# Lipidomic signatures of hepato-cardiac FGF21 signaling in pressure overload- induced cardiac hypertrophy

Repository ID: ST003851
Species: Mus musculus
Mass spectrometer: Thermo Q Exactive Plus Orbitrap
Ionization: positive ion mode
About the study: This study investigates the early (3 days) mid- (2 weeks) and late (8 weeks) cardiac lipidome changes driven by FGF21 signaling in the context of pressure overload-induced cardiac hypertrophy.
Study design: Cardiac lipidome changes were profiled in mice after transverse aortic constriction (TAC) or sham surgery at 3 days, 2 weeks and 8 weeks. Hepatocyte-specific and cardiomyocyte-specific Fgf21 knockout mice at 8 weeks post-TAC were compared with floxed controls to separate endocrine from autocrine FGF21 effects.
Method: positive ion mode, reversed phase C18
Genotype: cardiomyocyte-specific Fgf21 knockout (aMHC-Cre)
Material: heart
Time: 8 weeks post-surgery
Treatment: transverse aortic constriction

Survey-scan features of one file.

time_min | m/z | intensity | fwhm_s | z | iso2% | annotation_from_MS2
18.76 | 222.1679 | 1.4e6 | 37 | - | - |
18.76 | 319.2606 | 1.3e6 | 284 | - | - |
18.76 | 176.0709 | 1.1e6 | 354 | - | - |
18.76 | 285.1809 | 1.1e6 | 303 | - | - |
18.79 | 292.2495 | 4.2e7 | 288 | - | - |
18.79 | 225.1792 | 3.7e6 | 338 | - | - |
18.79 | 271.2017 | 1.4e6 | 323 | - | - |
18.84 | 162.1279 | 1.1e7 | 361 | - | - | C11H16N+
18.84 | 220.1698 | 4.2e6 | 357 | - | - | C14H22NO+
18.84 | 347.2919 | 3.8e6 | 293 | - | - |
18.87 | 224.1759 | 2.8e7 | 353 | - | - |
18.87 | 306.2652 | 1.5e7 | 322 | 1 | - |
18.87 | 292.2133 | 9.8e6 | 357 | - | - |
18.87 | 258.2064 | 9.2e6 | 371 | - | - |
18.87 | 174.1128 | 5.1e6 | 359 | - | - |
18.87 | 234.1854 | 4.9e6 | 354 | - | - |
18.87 | 252.1231 | 3.7e6 | 361 | - | - |
18.87 | 333.2762 | 2.7e6 | 257 | - | - |
18.87 | 195.1131 | 2.1e6 | 366 | - | - |
18.87 | 198.1855 | 1.5e6 | 378 | - | - |
18.87 | 168.1022 | 1.3e6 | 358 | - | - |
18.87 | 242.2114 | 1.3e6 | 371 | - | - |
18.87 | 203.1183 | 1.1e6 | 256 | - | - |
18.90 | 176.1437 | 2.3e7 | 354 | 1 | - | C12H18N+
18.90 | 170.1541 | 5.7e6 | 428 | - | - |
18.90 | 332.2809 | 3.5e6 | 257 | - | - |
18.90 | 257.1860 | 3.5e6 | 333 | - | - |
18.90 | 311.1965 | 1.6e6 | 354 | - | - |
18.90 | 159.1044 | 1.6e6 | 305 | - | - |
18.90 | 320.2809 | 1.2e6 | 298 | - | - |
18.93 | 237.1600 | 2.4e7 | 363 | 1 | 7 | C13H21N2O2+
18.93 | 256.2020 | 2.3e7 | 337 | 1 | 26 |
18.93 | 270.2176 | 1.3e7 | 333 | 1 | 23 | C14H28N3O2+
18.93 | 284.2333 | 9.8e6 | 304 | 1 | - |
18.93 | 261.1962 | 9.6e6 | 293 | 1 | - |
18.93 | 283.2492 | 5.5e6 | 331 | 1 | - |
18.93 | 263.2119 | 5.0e6 | 353 | - | - |
18.93 | 206.1542 | 4.7e6 | 350 | - | - |
18.93 | 226.1995 | 3.7e6 | 364 | - | - |
18.93 | 253.1547 | 3.0e6 | 333 | - | - |
